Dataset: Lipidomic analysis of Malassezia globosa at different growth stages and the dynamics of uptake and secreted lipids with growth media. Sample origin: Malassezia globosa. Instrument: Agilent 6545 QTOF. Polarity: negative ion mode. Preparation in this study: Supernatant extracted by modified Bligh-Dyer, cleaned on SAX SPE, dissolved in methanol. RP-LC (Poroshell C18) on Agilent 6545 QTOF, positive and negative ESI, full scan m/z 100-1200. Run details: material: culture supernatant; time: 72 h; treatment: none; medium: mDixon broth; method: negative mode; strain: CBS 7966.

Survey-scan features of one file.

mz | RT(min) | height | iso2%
1177.645 | 0.80 | 2.9e3 | -
187.098 | 0.80 | 6.3e3 | -
442.261 | 0.81 | 4.3e3 | -
248.972 | 0.81 | 3.4e3 | -
495.054 | 0.81 | 2.9e3 | 41
559.020 | 0.81 | 2.8e3 | 73
437.012 | 0.82 | 4.0e3 | -
434.999 | 0.82 | 1.3e4 | 53
134.865 | 0.82 | 1.3e4 | -
132.868 | 0.83 | 1.3e4 | -
651.006 | 0.83 | 1.2e4 | 103
374.997 | 0.83 | 1.2e4 | 66
348.999 | 0.83 | 8.6e3 | 45
358.980 | 0.83 | 7.4e3 | 27
492.298 | 0.83 | 7.0e3 | 11
356.982 | 0.83 | 6.4e3 | -
347.002 | 0.83 | 5.5e3 | -
136.862 | 0.83 | 4.5e3 | -
385.999 | 0.83 | 4.2e3 | 22
435.017 | 0.83 | 3.7e3 | -
374.001 | 0.83 | 3.1e3 | -
665.028 | 0.83 | 3.0e3 | 73
650.008 | 0.83 | 2.9e3 | -
321.006 | 0.84 | 1.4e5 | 62
303.004 | 0.84 | 1.4e4 | 13
257.034 | 0.84 | 8.5e3 | 30
384.002 | 0.84 | 7.7e3 | -
201.113 | 0.84 | 6.9e3 | -
655.000 | 0.84 | 5.6e3 | -
348.003 | 0.84 | 3.5e3 | -
436.016 | 0.84 | 3.1e3 | -
176.036 | 0.84 | 3.1e3 | -
152.035 | 0.84 | 2.6e4 | -
325.000 | 0.84 | 1.5e4 | -
151.028 | 0.84 | 1.1e4 | -
121.030 | 0.84 | 4.6e3 | -
194.046 | 0.84 | 4.5e3 | -
464.305 | 0.85 | 4.2e5 | 6
929.613 | 0.85 | 9.2e4 | 17
489.103 | 0.85 | 6.7e3 | 61
786.315 | 0.85 | 5.9e3 | 83
508.310 | 0.85 | 4.6e3 | 25
113.097 | 0.85 | 4.2e3 | -
481.116 | 0.85 | 2.7e3 | -
159.103 | 0.85 | 2.1e4 | -
951.594 | 0.85 | 5.9e3 | 25
937.600 | 0.86 | 3.1e3 | 27
527.299 | 0.86 | 2.7e3 | -
185.100 | 0.86 | 2.4e3 | -
913.618 | 0.86 | 9.3e3 | 21
362.971 | 0.86 | 8.5e3 | 16
451.272 | 0.86 | 8.4e3 | -
405.266 | 0.86 | 7.2e3 | -
394.997 | 0.86 | 4.2e3 | 26
448.308 | 0.87 | 5.0e4 | 5
911.602 | 0.87 | 3.8e3 | -
215.129 | 0.89 | 4.6e3 | -
446.293 | 0.89 | 1.2e5 | -
912.605 | 0.89 | 2.8e3 | -
893.592 | 0.90 | 1.0e4 | -
421.260 | 0.90 | 5.1e3 | -
509.288 | 0.90 | 4.1e3 | -
478.319 | 0.90 | 1.9e4 | -
265.149 | 0.90 | 3.6e3 | -
139.007 | 0.90 | 3.4e3 | -
854.581 | 0.91 | 2.9e4 | 23
312.182 | 0.91 | 8.1e3 | -
325.185 | 0.91 | 7.7e3 | 12
339.201 | 0.91 | 5.3e3 | 24
829.548 | 0.91 | 4.2e3 | -
227.129 | 0.91 | 4.0e3 | -
733.474 | 0.91 | 3.8e3 | 19
300.183 | 0.91 | 3.3e3 | -
407.283 | 0.91 | 4.7e5 | 6
815.570 | 0.91 | 1.6e5 | 15
453.287 | 0.91 | 1.4e5 | 5
443.258 | 0.91 | 1.6e4 | 30
451.289 | 0.91 | 9.8e3 | -
470.277 | 0.91 | 8.4e3 | -
311.170 | 0.91 | 6.7e3 | -
841.566 | 0.91 | 5.8e3 | 34
837.551 | 0.91 | 5.5e3 | 22
159.008 | 0.91 | 4.5e3 | -
859.577 | 0.91 | 3.8e3 | 19
293.180 | 0.91 | 3.4e3 | -
521.275 | 0.91 | 3.4e3 | -
497.293 | 0.91 | 2.5e3 | 26
450.291 | 0.92 | 3.2e3 | -
719.459 | 0.92 | 2.9e3 | -
185.118 | 0.92 | 9.4e3 | -
173.119 | 0.92 | 6.6e3 | -
158.012 | 0.92 | 3.5e3 | -
492.298 | 0.93 | 4.2e4 | 8
468.979 | 0.93 | 4.0e3 | -
131.014 | 0.93 | 2.7e3 | -
329.234 | 0.94 | 4.1e4 | 4
355.231 | 0.94 | 3.5e3 | -
430.298 | 0.95 | 1.0e4 | -
423.276 | 0.95 | 3.9e3 | -
506.314 | 0.95 | 1.5e4 | -
491.316 | 0.96 | 5.3e3 | -
505.329 | 0.96 | 2.4e3 | -
955.628 | 0.97 | 3.2e3 | -
536.322 | 0.97 | 3.9e3 | 22
484.285 | 0.97 | 3.2e3 | -
448.311 | 0.98 | 4.9e5 | -
450.315 | 0.98 | 5.1e4 | -
492.316 | 0.98 | 1.1e4 | -
257.176 | 0.98 | 3.1e3 | -
534.309 | 0.98 | 2.5e3 | -
562.303 | 0.99 | 1.0e4 | -
919.604 | 0.99 | 8.7e3 | 20
895.608 | 1.00 | 6.9e3 | -
476.303 | 1.01 | 3.0e4 | 7
925.618 | 1.01 | 2.2e4 | 21
882.576 | 1.01 | 3.8e3 | 24
539.300 | 1.01 | 2.4e3 | -
405.267 | 1.01 | 3.8e5 | -
451.272 | 1.01 | 5.4e4 | -
811.539 | 1.01 | 2.9e4 | 21
854.580 | 1.01 | 1.6e4 | 21
508.329 | 1.01 | 1.2e4 | -
957.644 | 1.01 | 6.1e3 | 23
326.197 | 1.01 | 3.3e3 | -
441.242 | 1.01 | 2.8e3 | 45
187.134 | 1.02 | 3.4e4 | -
452.303 | 1.02 | 7.3e3 | -
435.277 | 1.03 | 1.3e4 | -
141.129 | 1.03 | 5.1e3 | -
511.304 | 1.04 | 3.3e4 | 7
905.610 | 1.04 | 1.9e4 | 20
644.436 | 1.04 | 7.0e3 | 13
761.488 | 1.04 | 3.6e3 | 19
474.304 | 1.04 | 2.6e3 | -
1369.920 | 1.04 | 2.5e3 | -
897.629 | 1.05 | 5.0e5 | -
448.315 | 1.05 | 5.0e5 | -
898.630 | 1.05 | 4.9e5 | 11
449.313 | 1.05 | 4.8e5 | 3
448.395 | 1.05 | 1.0e5 | -
448.422 | 1.05 | 8.6e4 | -
546.276 | 1.05 | 1.4e4 | 12
774.501 | 1.05 | 8.6e3 | 21
788.517 | 1.05 | 5.7e3 | 22
546.206 | 1.05 | 5.3e3 | 88
923.620 | 1.05 | 4.7e3 | -
904.612 | 1.05 | 4.4e3 | -
548.233 | 1.05 | 3.1e3 | 17
714.464 | 1.05 | 2.5e3 | -
760.485 | 1.06 | 8.3e3 | -
588.323 | 1.06 | 4.0e3 | -
492.315 | 1.07 | 1.4e4 | -
564.315 | 1.07 | 6.6e3 | 33
563.316 | 1.07 | 5.2e3 | -
534.307 | 1.07 | 3.9e3 | -
561.322 | 1.07 | 3.3e3 | -
231.160 | 1.07 | 3.1e3 | -
562.320 | 1.07 | 6.3e3 | -
432.313 | 1.08 | 2.5e3 | -
132.868 | 1.09 | 1.1e4 | -
134.865 | 1.09 | 1.0e4 | -
518.350 | 1.09 | 2.7e3 | -
136.863 | 1.10 | 4.3e3 | -
329.234 | 1.10 | 3.9e3 | -
209.155 | 1.10 | 3.6e3 | -
253.145 | 1.10 | 3.4e3 | -
399.239 | 1.11 | 2.6e3 | -
119.036 | 1.12 | 4.3e3 | -
446.292 | 1.13 | 3.2e3 | -
462.324 | 1.16 | 2.9e4 | 7
433.261 | 1.16 | 1.6e4 | -
123.902 | 1.16 | 2.7e3 | -
465.324 | 1.17 | 1.2e4 | 11
435.277 | 1.18 | 5.7e4 | -
481.282 | 1.18 | 3.2e4 | 5
871.558 | 1.18 | 2.5e3 | -
437.292 | 1.22 | 9.6e3 | -
391.287 | 1.22 | 6.3e3 | -
590.297 | 1.22 | 2.6e3 | -
476.303 | 1.22 | 6.2e4 | -
953.613 | 1.22 | 4.1e3 | 27
158.012 | 1.22 | 3.3e3 | -
131.014 | 1.22 | 2.6e3 | -
838.584 | 1.23 | 3.1e3 | -
843.566 | 1.23 | 1.0e4 | 16
873.611 | 1.23 | 8.7e3 | 22
339.201 | 1.23 | 6.1e3 | -
521.276 | 1.23 | 4.4e3 | -
719.459 | 1.23 | 3.7e3 | 19
799.575 | 1.23 | 2.8e3 | -
450.293 | 1.23 | 2.5e3 | -
837.551 | 1.24 | 1.1e4 | 19
452.292 | 1.24 | 3.0e3 | -
479.284 | 1.24 | 2.9e3 | -
815.577 | 1.25 | 5.0e5 | -
443.259 | 1.25 | 1.0e5 | 30
407.363 | 1.25 | 7.5e4 | -
407.390 | 1.25 | 6.6e4 | -
470.278 | 1.25 | 4.9e4 | 6
1231.844 | 1.25 | 5.5e3 | 44
290.140 | 1.25 | 4.9e3 | -
505.180 | 1.25 | 2.8e3 | 89
816.577 | 1.25 | 4.9e5 | 11
453.289 | 1.25 | 4.3e5 | 6
408.286 | 1.25 | 4.3e5 | 3
815.683 | 1.25 | 7.4e4 | -
859.577 | 1.25 | 1.0e4 | 17
325.186 | 1.25 | 8.9e3 | -
701.466 | 1.25 | 7.9e3 | 15
492.298 | 1.25 | 3.2e3 | 44
505.253 | 1.25 | 3.2e3 | -
265.149 | 1.25 | 2.8e3 | -
521.291 | 1.25 | 2.5e3 | -
523.288 | 1.25 | 2.5e3 | -
407.288 | 1.26 | 5.0e5 | -
841.566 | 1.26 | 1.6e4 | -
293.177 | 1.26 | 9.6e3 | -
858.581 | 1.26 | 2.5e3 | -
462.324 | 1.26 | 9.4e3 | -
311.170 | 1.26 | 6.5e3 | -
733.474 | 1.26 | 5.1e3 | -
840.569 | 1.26 | 4.0e3 | -
747.490 | 1.26 | 3.1e3 | -
853.525 | 1.26 | 2.6e3 | 37
567.283 | 1.26 | 2.4e3 | -
522.290 | 1.27 | 2.7e3 | -
497.294 | 1.27 | 3.1e3 | 29
884.592 | 1.28 | 1.3e5 | 18
539.299 | 1.28 | 2.6e4 | 6
512.280 | 1.28 | 7.8e3 | 39
451.289 | 1.28 | 7.8e3 | -
133.009 | 1.28 | 3.2e3 | -
537.290 | 1.28 | 3.2e3 | -
139.007 | 1.28 | 2.6e3 | -
476.304 | 1.28 | 2.8e5 | 6
159.009 | 1.28 | 5.4e3 | -
906.572 | 1.28 | 4.0e3 | 26
502.299 | 1.28 | 2.9e3 | -
925.617 | 1.28 | 2.7e3 | -
910.588 | 1.28 | 2.4e3 | -
953.613 | 1.29 | 8.1e4 | 19
520.309 | 1.29 | 3.0e3 | -
975.594 | 1.29 | 2.7e3 | 28
430.298 | 1.29 | 2.6e3 | -
502.302 | 1.29 | 2.4e3 | -
590.298 | 1.30 | 7.4e3 | -
788.479 | 1.30 | 3.7e3 | -
592.309 | 1.30 | 3.0e3 | -
802.496 | 1.30 | 4.8e3 | -
158.012 | 1.30 | 4.5e3 | -
490.319 | 1.36 | 6.7e3 | -
432.314 | 1.37 | 2.0e5 | 5
865.633 | 1.37 | 1.3e4 | 25
495.309 | 1.37 | 8.0e3 | 8
476.318 | 1.37 | 6.6e3 | 20
520.328 | 1.37 | 3.3e3 | -
435.277 | 1.38 | 6.5e3 | -
546.307 | 1.38 | 6.2e3 | -
389.272 | 1.38 | 3.1e3 | -
239.129 | 1.38 | 2.8e3 | -
437.292 | 1.40 | 4.2e3 | -
492.334 | 1.40 | 4.4e3 | 9
391.287 | 1.41 | 2.2e4 | 8
215.166 | 1.42 | 3.7e3 | -
436.309 | 1.47 | 2.5e3 | -
333.208 | 1.53 | 2.5e3 | -
325.185 | 1.54 | 4.9e3 | -
435.278 | 1.54 | 3.2e5 | 5
265.149 | 1.54 | 1.7e5 | 4
481.282 | 1.54 | 4.4e4 | 6
492.335 | 1.54 | 3.3e4 | 8
277.145 | 1.54 | 3.0e4 | 4
701.433 | 1.54 | 3.0e4 | 14
758.490 | 1.54 | 1.4e4 | 17
928.618 | 1.54 | 3.8e3 | -
929.620 | 1.54 | 3.7e3 | -
311.170 | 1.54 | 3.2e3 | -
555.330 | 1.54 | 2.7e3 | -
339.201 | 1.54 | 2.6e3 | -
871.560 | 1.55 | 6.4e4 | 16
471.253 | 1.55 | 1.1e4 | 36
498.272 | 1.55 | 9.5e3 | -
713.429 | 1.55 | 8.8e3 | 12
479.284 | 1.55 | 5.0e3 | -
893.540 | 1.55 | 4.3e3 | 24
313.240 | 1.55 | 2.5e3 | -
549.271 | 1.56 | 5.5e3 | -
112.986 | 1.56 | 8.8e3 | -
248.972 | 1.59 | 3.6e3 | -
205.014 | 1.62 | 2.4e3 | -
136.863 | 1.73 | 4.6e3 | -
508.329 | 1.73 | 3.2e3 | -
982.990 | 1.73 | 2.7e3 | -
132.868 | 1.74 | 1.1e4 | -
389.271 | 1.76 | 1.2e4 | 5
451.308 | 1.78 | 8.5e3 | -
437.292 | 1.87 | 9.6e4 | 5
391.287 | 1.87 | 5.0e4 | 4
783.579 | 1.87 | 8.7e3 | 22
419.282 | 1.89 | 2.5e3 | -
465.287 | 1.89 | 2.5e3 | -
123.902 | 1.93 | 3.7e3 | -
170.833 | 1.93 | 2.5e3 | -
169.834 | 1.96 | 2.4e3 | -
309.175 | 2.01 | 6.3e3 | -
313.239 | 2.01 | 3.9e3 | -
704.467 | 2.02 | 2.8e3 | -
325.185 | 2.02 | 3.3e4 | -
265.149 | 2.02 | 7.7e3 | -
718.483 | 2.02 | 3.4e3 | -
455.285 | 2.02 | 3.1e3 | -
133.009 | 2.02 | 2.8e3 | -
791.566 | 2.02 | 2.7e3 | -
438.335 | 2.02 | 2.5e3 | -
498.289 | 2.02 | 2.5e3 | -
311.170 | 2.03 | 3.0e4 | -
339.201 | 2.03 | 2.3e4 | 4
805.562 | 2.03 | 1.2e4 | 19
1183.860 | 2.03 | 8.7e3 | 33
579.299 | 2.03 | 4.5e3 | 19
337.206 | 2.03 | 3.4e3 | -
578.301 | 2.03 | 3.3e3 | -
480.303 | 2.03 | 2.9e3 | -
821.535 | 2.03 | 2.7e3 | 45
476.301 | 2.03 | 2.6e3 | -
353.202 | 2.03 | 2.4e3 | -
391.290 | 2.03 | 5.0e5 | -
783.583 | 2.03 | 4.7e5 | 21
392.291 | 2.03 | 3.4e5 | 2
437.293 | 2.03 | 2.1e5 | 5
427.263 | 2.03 | 4.8e4 | 31
809.578 | 2.03 | 3.5e4 | 24
435.294 | 2.03 | 1.7e4 | -
808.580 | 2.03 | 8.1e3 | -
827.587 | 2.03 | 7.1e3 | 19
731.494 | 2.03 | 4.5e3 | 21
551.287 | 2.03 | 4.1e3 | -
479.301 | 2.03 | 3.5e3 | -
505.290 | 2.03 | 3.2e3 | -
507.294 | 2.03 | 3.0e3 | -
471.271 | 2.03 | 2.7e3 | -
454.282 | 2.04 | 1.2e4 | -
293.180 | 2.04 | 6.2e3 | -
481.299 | 2.04 | 6.1e3 | -
813.590 | 2.04 | 6.1e3 | 13
297.154 | 2.04 | 5.8e3 | -
463.289 | 2.04 | 4.5e3 | -
434.297 | 2.04 | 4.0e3 | -
838.586 | 2.04 | 2.4e3 | 44
467.303 | 2.04 | 9.3e3 | 6
326.189 | 2.04 | 7.9e3 | -
703.464 | 2.04 | 6.3e3 | -
139.007 | 2.04 | 3.0e3 | -
717.479 | 2.05 | 6.6e3 | -
421.228 | 2.05 | 3.9e3 | -
460.308 | 2.09 | 5.4e3 | 9
430.297 | 2.10 | 5.4e3 | -
315.255 | 2.12 | 2.9e3 | -
334.240 | 2.22 | 6.0e3 | -
169.834 | 2.22 | 2.8e3 | -
134.865 | 2.28 | 1.1e4 | -
125.900 | 2.40 | 2.8e3 | -
310.240 | 2.56 | 4.8e3 | -
591.356 | 2.56 | 1.9e4 | 8
119.036 | 2.63 | 5.0e3 | -
854.579 | 2.72 | 3.2e3 | 17
251.203 | 2.72 | 3.0e3 | -
465.287 | 2.80 | 4.3e3 | -
419.282 | 2.88 | 5.7e4 | 5
298.240 | 2.88 | 2.5e3 | -
336.256 | 3.03 | 1.8e4 | -
360.255 | 3.04 | 3.9e3 | -
123.902 | 3.08 | 3.2e3 | -
968.006 | 3.08 | 4.2e3 | -
170.833 | 3.17 | 3.5e3 | -
982.990 | 3.17 | 3.0e3 | -
386.272 | 3.30 | 2.6e3 | -
291.198 | 3.36 | 2.9e3 | -
168.836 | 3.59 | 2.5e3 | -
172.830 | 3.68 | 3.3e3 | -
312.256 | 3.75 | 8.0e4 | 3
1033.988 | 3.86 | 7.9e4 | -
133.010 | 4.03 | 2.7e3 | -
271.229 | 4.10 | 1.8e4 | -
338.271 | 4.25 | 5.6e4 | 3
326.271 | 4.42 | 3.2e3 | -
338.271 | 4.48 | 3.6e3 | -
271.229 | 4.48 | 3.5e3 | -
838.585 | 4.59 | 3.1e3 | 24
297.245 | 4.68 | 3.5e3 | -
838.586 | 4.78 | 3.4e3 | -
326.271 | 4.78 | 3.1e3 | -
297.244 | 5.08 | 2.7e3 | -
285.245 | 5.18 | 4.3e3 | -
797.559 | 5.27 | 2.9e3 | 26
301.219 | 5.31 | 2.5e3 | -
133.009 | 5.48 | 2.5e3 | -
1033.988 | 5.51 | 8.2e4 | -
340.287 | 5.92 | 3.7e4 | 4
157.016 | 5.97 | 2.7e3 | -
